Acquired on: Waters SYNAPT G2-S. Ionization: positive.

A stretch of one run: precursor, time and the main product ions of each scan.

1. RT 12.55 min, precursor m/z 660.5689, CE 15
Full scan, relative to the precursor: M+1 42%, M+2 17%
283.185 0.02
327.079 0.05
383.142 0.05
394.227 0.01
439.205 0.08
440.208 0.01
495.267 0.21
495.805 0.01
496.278 0.01
520.215 0.01
551.329 0.08
552.321 0.01
552.335 0.02
607.383 0.01
607.397 0.05
637.650 0.02
651.003 0.01
660.570 1.00

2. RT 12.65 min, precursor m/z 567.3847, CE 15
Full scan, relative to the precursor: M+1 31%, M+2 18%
100.869 0.03
130.092 0.03
142.146 0.04
176.149 0.03
191.131 0.03
193.856 0.04
218.953 0.04
278.756 0.03
378.090 0.03
386.696 0.04
389.736 0.04
395.948 0.03
398.651 0.05
465.239 0.05
470.229 0.06
521.531 0.03
537.228 0.03
567.383 1.00

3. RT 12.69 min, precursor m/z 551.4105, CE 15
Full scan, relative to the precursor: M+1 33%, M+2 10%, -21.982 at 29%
95.086 0.01
141.055 0.01
142.078 0.01
143.086 0.01
212.161 0.01
311.267 0.01
369.204 0.01
369.251 0.01
384.222 0.01
401.331 0.01
423.402 0.01
467.424 0.02
496.273 0.01
498.718 0.01
544.548 0.01
551.411 1.00

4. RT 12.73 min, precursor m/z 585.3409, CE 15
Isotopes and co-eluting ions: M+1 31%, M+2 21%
75.042 0.07
165.988 0.07
228.090 0.07
236.239 0.08
264.270 0.20
280.972 0.08
318.050 0.08
323.372 0.07
364.149 0.14
406.055 0.09
415.658 0.08
504.096 0.08
513.923 0.07
524.400 0.09
536.719 0.07
543.700 0.11
577.663 0.08
585.337 1.00

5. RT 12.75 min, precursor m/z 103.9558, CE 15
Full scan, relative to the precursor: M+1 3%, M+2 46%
52.972 1.00

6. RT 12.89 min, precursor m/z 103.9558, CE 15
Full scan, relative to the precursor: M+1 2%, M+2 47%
51.259 0.54
66.068 1.00
95.874 0.50

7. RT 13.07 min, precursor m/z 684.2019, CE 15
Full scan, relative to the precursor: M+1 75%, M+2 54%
73.047 0.19
147.065 0.11
207.034 0.28
221.084 0.40
266.998 0.38
281.050 0.32
324.985 0.10
341.018 1.00
342.014 0.13
342.021 0.20
343.013 0.13
343.019 0.09
355.070 0.49
400.987 0.17
429.089 0.78
430.089 0.32
431.086 0.15
684.202 0.32

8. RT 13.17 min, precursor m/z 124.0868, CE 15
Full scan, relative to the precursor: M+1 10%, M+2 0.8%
107.061 0.27
124.086 1.00

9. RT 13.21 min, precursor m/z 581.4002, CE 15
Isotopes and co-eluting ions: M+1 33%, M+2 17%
71.878 0.03
117.924 0.03
123.009 0.03
124.922 0.02
156.160 0.03
156.847 0.04
188.868 0.02
254.096 0.02
281.188 0.02
333.765 0.02
335.692 0.03
421.276 0.03
477.937 0.02
516.596 0.04
522.406 0.02
541.084 0.03
563.446 0.02
581.399 1.00

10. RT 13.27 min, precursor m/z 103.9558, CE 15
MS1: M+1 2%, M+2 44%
53.062 1.00
53.913 0.54
57.931 0.65
58.890 1.00
61.985 0.55
62.969 0.53
63.055 0.73
63.912 0.95
65.022 0.57
69.936 0.55
70.017 0.57
71.096 0.88
74.076 1.00
75.970 0.57
83.999 0.55
91.983 0.57
93.086 0.84
97.961 0.59

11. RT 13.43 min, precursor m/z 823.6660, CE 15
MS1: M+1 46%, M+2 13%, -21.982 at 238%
86.097 0.07
125.001 0.07
184.074 0.47
516.875 0.06
640.588 0.11
640.599 0.36
641.593 0.10
641.608 0.21
683.597 0.08
764.584 0.13
764.599 0.31
765.576 0.07
765.591 0.15
765.603 0.09
766.554 0.09
766.608 0.08
792.604 0.06
823.662 1.00

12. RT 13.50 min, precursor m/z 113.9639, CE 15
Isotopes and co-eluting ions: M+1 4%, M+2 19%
50.079 0.89
51.946 0.34
52.929 0.24
52.985 0.28
55.954 0.26
59.952 0.74
71.936 0.25
78.065 0.24
78.999 0.25
86.969 0.32
87.900 0.25
87.968 1.00
88.058 0.29
94.896 0.58
100.135 0.79
104.868 0.26
110.122 0.35
112.023 0.38

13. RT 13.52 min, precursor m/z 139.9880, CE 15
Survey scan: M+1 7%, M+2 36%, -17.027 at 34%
98.960 1.00
98.965 0.17
100.957 0.83
118.966 0.13

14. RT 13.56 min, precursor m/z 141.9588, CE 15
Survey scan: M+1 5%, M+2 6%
52.965 0.05
55.031 0.47
57.075 0.06
73.973 0.30
78.009 0.05
84.951 0.08
86.094 0.19
96.973 0.05
99.085 0.09
100.957 0.11
103.955 0.05
104.062 0.05
105.860 0.05
117.159 0.04
120.031 0.07
131.987 1.00
132.035 0.04
134.137 0.10

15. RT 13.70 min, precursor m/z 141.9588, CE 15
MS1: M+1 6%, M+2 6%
60.008 0.57
66.022 0.32
71.885 0.60
72.940 0.57
75.949 0.40
79.067 0.68
82.015 0.32
90.995 0.68
97.028 0.89
100.955 0.49
102.053 1.00
102.108 0.34
102.944 0.94
103.957 0.40
111.957 0.36
112.905 0.77
119.013 0.51
140.098 0.49

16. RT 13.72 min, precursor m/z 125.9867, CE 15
69.307 1.00
93.572 0.60
102.046 0.68
112.965 0.60

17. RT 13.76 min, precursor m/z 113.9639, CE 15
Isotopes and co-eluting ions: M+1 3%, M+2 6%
71.914 0.45
73.969 0.38
74.938 0.43
88.993 0.35
96.891 0.42
97.069 0.32
105.986 0.30
108.129 1.00
108.849 0.75
109.996 0.43

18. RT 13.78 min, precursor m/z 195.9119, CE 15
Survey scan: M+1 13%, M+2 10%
57.021 0.07
67.936 0.06
72.937 0.77
76.936 0.07
87.910 0.09
88.078 0.08
97.969 0.08
107.047 0.06
113.964 1.00
115.964 0.08
115.979 0.07
117.935 0.09
134.901 0.11
139.865 0.14
157.006 0.06
160.885 0.07
165.180 0.11
186.860 0.07

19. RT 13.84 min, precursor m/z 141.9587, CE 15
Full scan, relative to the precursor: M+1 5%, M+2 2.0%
61.978 0.48
63.060 0.55
69.975 0.67
70.997 0.91
89.881 0.36
96.080 0.55
96.931 0.33
97.943 0.43
98.963 0.32
104.970 0.31
106.109 0.52
109.919 0.64
120.906 0.48
123.081 0.33
125.856 1.00
127.054 0.29
128.149 0.59
134.959 0.62

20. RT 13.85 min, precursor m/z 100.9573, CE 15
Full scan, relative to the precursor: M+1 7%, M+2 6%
92.481 1.00

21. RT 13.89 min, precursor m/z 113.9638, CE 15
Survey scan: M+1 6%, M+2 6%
70.049 0.50
71.084 0.58
89.991 1.00
92.860 0.76
98.015 0.58
109.061 0.42
113.963 0.67

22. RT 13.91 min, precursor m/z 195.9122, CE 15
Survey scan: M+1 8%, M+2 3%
59.065 0.08
72.937 0.29
72.941 0.11
96.962 0.13
97.969 0.11
98.958 0.15
98.978 0.18
99.961 0.16
110.072 0.25
112.967 0.11
112.980 0.22
113.965 1.00
115.945 0.21
117.933 0.08
128.901 0.08
135.051 0.25
154.904 0.12
190.932 0.18

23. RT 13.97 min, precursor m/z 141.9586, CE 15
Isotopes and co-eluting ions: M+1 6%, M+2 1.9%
82.947 0.40
83.009 0.58
99.935 0.84
100.959 0.53
102.969 0.47
109.859 0.36
109.978 1.00
138.026 0.30

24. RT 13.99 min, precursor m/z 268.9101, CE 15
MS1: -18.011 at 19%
71.929 0.34
84.960 0.62
125.951 0.52
140.873 0.38
140.911 0.29
140.919 0.97
145.103 0.74
148.926 0.34
176.935 0.36
182.938 1.00
184.862 0.67
192.871 0.64
192.915 0.33
198.132 0.84
210.881 0.83
215.793 0.45
219.874 0.38
220.914 0.45

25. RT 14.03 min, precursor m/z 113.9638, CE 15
57.891 0.90
80.983 0.55
88.105 0.69
90.108 0.83
93.104 0.52
93.113 0.55
95.936 0.79
103.982 0.76
113.965 1.00

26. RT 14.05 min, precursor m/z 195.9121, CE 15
67.934 0.36
71.940 0.40
72.937 0.62
85.945 0.33
113.961 0.47
113.965 1.00
113.970 0.30
117.937 0.37
122.948 0.27
124.906 0.53
156.962 0.27

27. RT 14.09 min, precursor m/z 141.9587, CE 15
58.083 0.31
61.067 0.52
74.967 0.39
95.865 0.44
102.012 0.57
103.014 0.81
103.997 1.00
104.011 0.57
116.105 0.67
121.843 0.29

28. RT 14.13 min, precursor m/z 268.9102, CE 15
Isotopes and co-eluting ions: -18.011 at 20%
84.959 0.30
128.870 0.38
132.900 0.25
136.870 0.27
141.872 0.38
144.869 0.28
149.906 0.42
155.858 0.29
156.869 0.44
169.868 0.25
169.912 0.26
173.870 0.51
173.875 0.43
182.934 1.00
190.871 0.44
197.925 0.32
227.889 0.39
254.805 0.46

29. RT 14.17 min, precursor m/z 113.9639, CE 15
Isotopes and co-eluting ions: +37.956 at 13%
62.997 0.36
83.909 0.45
88.112 0.40
89.867 0.50
90.970 1.00
91.016 0.43
101.995 0.47
103.032 0.93

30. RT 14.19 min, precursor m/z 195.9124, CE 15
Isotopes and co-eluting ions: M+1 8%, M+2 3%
86.020 0.53
89.940 0.23
111.970 0.20
113.964 1.00
115.937 0.21
125.869 0.21
132.902 0.23
138.951 0.25

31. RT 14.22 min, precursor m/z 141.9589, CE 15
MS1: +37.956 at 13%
55.967 0.39
59.010 0.34
61.044 0.72
62.009 0.44
84.083 0.41
101.958 0.59
102.052 0.77
108.843 1.00
109.977 0.32
115.963 0.34
122.007 0.43
123.865 0.95
126.897 0.36
127.047 0.43
131.975 0.41
139.090 0.80

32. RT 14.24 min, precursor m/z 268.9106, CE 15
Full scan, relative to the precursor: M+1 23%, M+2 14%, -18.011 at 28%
84.082 0.14
105.045 0.21
113.964 0.20
120.885 0.19
133.910 0.35
147.080 0.15
155.863 0.24
167.874 0.20
169.896 0.19
176.866 0.18
192.872 0.24
192.878 0.26
210.882 1.00
210.921 0.15
214.877 0.34
219.825 0.13
233.826 0.26
260.937 0.16

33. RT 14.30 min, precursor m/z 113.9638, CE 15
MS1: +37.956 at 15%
50.215 0.63
52.642 0.32
58.967 0.33
61.611 0.48
63.686 0.41
64.260 0.70
64.933 0.32
66.424 0.38
68.383 0.35
68.745 0.55
75.739 0.47
76.324 0.58
83.755 0.32
92.804 0.47
94.694 1.00
95.177 0.53
97.478 0.40
111.466 0.38

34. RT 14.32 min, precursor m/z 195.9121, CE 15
72.934 0.31
72.937 0.47
109.981 0.48
113.967 0.73
116.962 0.59
118.917 0.80
129.893 0.68
144.898 1.00
152.082 0.46
159.061 0.70
171.042 0.43
175.971 0.81

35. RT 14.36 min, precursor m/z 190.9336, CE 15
51.061 0.43
58.049 0.44
70.942 0.84
83.976 0.82
97.991 0.52
101.929 1.00
103.957 0.57
124.121 0.48
134.894 0.72
140.960 0.48
142.928 0.39
147.054 0.84
147.978 0.87
150.966 0.44
155.907 0.43
158.118 0.67
160.181 0.48
187.959 0.57

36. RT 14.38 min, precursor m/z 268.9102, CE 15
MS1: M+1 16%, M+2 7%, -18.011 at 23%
93.974 0.25
116.998 1.00
123.118 0.23
138.881 0.30
139.864 0.23
151.879 0.27
156.887 0.31
172.862 0.31
188.839 0.55
188.872 0.66
201.860 0.45
202.831 0.59
213.864 0.92
217.159 0.59
224.094 0.34
228.890 0.70
233.836 0.39
246.900 0.44

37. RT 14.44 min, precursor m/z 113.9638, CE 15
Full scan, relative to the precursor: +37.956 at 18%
56.937 0.42
59.889 0.28
59.930 0.41
60.025 0.35
66.955 0.37
67.054 0.30
68.098 0.42
81.040 1.00
90.021 0.31
92.063 0.59
104.109 0.72
106.907 0.26

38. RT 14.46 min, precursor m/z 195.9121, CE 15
72.939 0.26
72.942 0.25
96.962 0.32
117.936 0.38
124.898 0.38
128.909 0.29
136.929 0.40
138.963 1.00
140.959 0.31
142.927 0.29
144.864 0.56
156.042 0.27
165.070 0.46
190.192 0.37

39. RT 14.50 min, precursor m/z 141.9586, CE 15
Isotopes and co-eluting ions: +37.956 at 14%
63.083 0.42
65.043 0.93
79.055 0.49
84.081 0.33
84.983 0.40
92.056 1.00
95.056 0.33
100.954 0.42
114.975 0.70
115.938 0.44
118.978 0.44
132.049 0.33
139.901 0.74

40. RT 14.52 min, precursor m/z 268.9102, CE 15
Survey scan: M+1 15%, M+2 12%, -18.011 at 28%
79.054 1.00
109.075 0.44
110.978 0.31
112.902 0.56
124.007 0.52
130.932 0.58
137.857 0.31
137.968 0.33
143.840 0.52
148.923 0.54
152.895 0.56
166.932 0.31
190.866 1.00
195.870 0.44
199.794 0.58
209.873 0.54
211.880 0.31
230.891 0.77

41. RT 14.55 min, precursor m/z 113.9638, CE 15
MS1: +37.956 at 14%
65.097 0.33
75.024 0.39
98.095 0.33
103.113 0.33
112.023 1.00

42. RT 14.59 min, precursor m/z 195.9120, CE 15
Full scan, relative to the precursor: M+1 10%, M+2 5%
72.938 0.45
85.945 0.39
100.073 1.00
107.948 0.20
113.963 0.20
118.065 0.20
120.950 0.10
120.955 0.23
128.905 0.18
138.949 0.21
151.076 0.55
162.013 0.20
165.104 0.22

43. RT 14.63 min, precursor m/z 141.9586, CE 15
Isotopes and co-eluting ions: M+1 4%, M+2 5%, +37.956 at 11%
53.070 0.53
55.055 0.37
68.879 0.51
72.036 0.44
74.097 0.81
74.946 0.29
84.082 0.35
97.969 0.26
98.108 0.35
102.069 0.30
115.892 0.26
120.017 0.60
122.953 0.60
126.944 0.28
128.065 0.61
139.068 1.00

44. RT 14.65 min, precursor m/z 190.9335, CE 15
96.961 0.68
97.961 1.00
114.958 0.54
140.999 0.64
153.912 0.96
164.986 0.50

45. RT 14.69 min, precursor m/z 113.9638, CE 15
55.900 0.17
68.927 0.13
77.897 0.18
81.039 0.65
83.043 0.14
86.072 0.42
91.968 0.13
92.095 1.00
93.082 0.21
95.906 0.31
98.124 0.16
98.995 0.13
103.942 0.27
113.964 0.36

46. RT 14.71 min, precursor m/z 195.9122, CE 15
72.937 0.43
93.051 0.40
97.066 0.33
98.936 0.59
99.945 0.47
136.932 0.71
138.965 0.61
140.954 1.00
172.970 0.33

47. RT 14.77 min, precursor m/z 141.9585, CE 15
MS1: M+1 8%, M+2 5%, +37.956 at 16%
54.003 0.07
77.003 0.05
93.033 0.04
97.050 1.00
97.091 0.04
100.956 0.08
102.010 0.04
107.042 0.05
115.995 0.09
133.923 0.06
137.082 0.07
137.820 0.05
139.071 0.09
139.132 0.05

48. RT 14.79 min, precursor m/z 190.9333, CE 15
66.950 0.40
100.067 0.36
105.963 0.56
109.959 0.62
110.965 0.62
114.957 0.92
116.931 0.74
120.086 0.45
122.968 0.62
150.913 0.90
150.917 0.27
165.907 0.64
171.082 1.00

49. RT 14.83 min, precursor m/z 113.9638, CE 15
62.958 0.50
71.035 0.41
78.970 0.78
91.056 0.95
100.081 0.62
104.940 1.00

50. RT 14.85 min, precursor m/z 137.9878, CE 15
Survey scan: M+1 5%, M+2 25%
57.936 0.43
83.966 0.47
96.959 1.00
97.969 0.48

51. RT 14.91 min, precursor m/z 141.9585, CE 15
58.065 0.43
60.985 0.34
80.050 0.32
81.953 0.40
83.969 0.30
84.023 0.87
97.964 0.34
101.955 0.34
102.056 0.40
107.980 0.30
112.145 0.45
117.063 0.57
118.020 1.00
130.980 0.38
138.890 0.47

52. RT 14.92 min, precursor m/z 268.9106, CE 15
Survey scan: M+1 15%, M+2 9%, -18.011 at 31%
106.077 0.46
126.880 0.74
133.912 0.54
151.925 0.44
155.857 0.87
167.955 0.69
186.877 0.38
190.892 0.69
192.871 0.64
210.881 0.67
211.888 0.97
215.941 0.82
228.885 0.40
228.891 0.32
233.837 0.38
263.887 1.00

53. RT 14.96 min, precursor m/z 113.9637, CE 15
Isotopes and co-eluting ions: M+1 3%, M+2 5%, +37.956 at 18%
52.968 0.39
53.056 0.52
58.964 0.44
62.082 0.55
66.913 0.42
71.080 0.66
72.986 0.64
74.097 0.63
79.025 0.42
84.881 0.44
85.039 0.64
92.128 1.00

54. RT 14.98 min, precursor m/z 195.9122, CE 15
67.935 0.54
72.936 1.00
74.098 0.50
97.968 0.34
136.931 0.48
174.972 0.52
